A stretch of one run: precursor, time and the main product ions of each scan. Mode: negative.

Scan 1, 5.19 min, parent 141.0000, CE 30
strong (>30%): 80.9251 101.1619

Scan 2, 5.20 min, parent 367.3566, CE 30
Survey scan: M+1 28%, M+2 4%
strong (>30%): 367.3566

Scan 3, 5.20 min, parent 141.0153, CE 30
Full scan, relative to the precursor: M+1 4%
strong (>30%): 70.8318 78.0450 88.3853 91.4470 106.9748 131.9459

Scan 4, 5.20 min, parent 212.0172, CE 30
strong (>30%): 92.0490 140.9998 146.0958 148.1115
medium (5-30%): 134.0264 136.0419 156.0109

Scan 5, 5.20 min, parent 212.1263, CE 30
strong (>30%): 92.0490 140.9999 146.0959 148.1116
medium (5-30%): 136.0421 156.0108 212.1232

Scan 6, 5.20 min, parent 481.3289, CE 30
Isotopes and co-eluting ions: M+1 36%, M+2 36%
strong (>30%): 215.9180 391.2340 413.9224

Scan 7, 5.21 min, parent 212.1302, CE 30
strong (>30%): 140.9997 146.0958 148.1116
medium (5-30%): 92.0489 136.0418 156.0109

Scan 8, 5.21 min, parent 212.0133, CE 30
strong (>30%): 92.0490 140.9998 146.0959 148.1116
medium (5-30%): 134.0267 136.0422 156.0108

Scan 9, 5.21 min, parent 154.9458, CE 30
strong (>30%): 154.9458
weak (<5%): 72.9914 92.0489 94.9789

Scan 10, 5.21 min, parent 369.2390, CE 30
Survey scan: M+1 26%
strong (>30%): 70.8493 94.3215 108.0827 113.4476 188.0345 192.3595 201.6717 203.5801 265.6229

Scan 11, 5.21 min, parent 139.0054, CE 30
strong (>30%): 96.9585 139.0056
weak (<5%): 100.7367 103.9362

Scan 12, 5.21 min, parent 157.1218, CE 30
strong (>30%): 113.9246 157.1219
medium (5-30%): 93.0523 98.9374
weak (<5%): 75.0071

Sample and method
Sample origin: Homo sapiens
Mass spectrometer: Thermo Q Exactive Plus Orbitrap
Material: jejunum lumen supernatant
Time: time point 10
Method: CSH, negative mode
This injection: factor: Time point 10
Data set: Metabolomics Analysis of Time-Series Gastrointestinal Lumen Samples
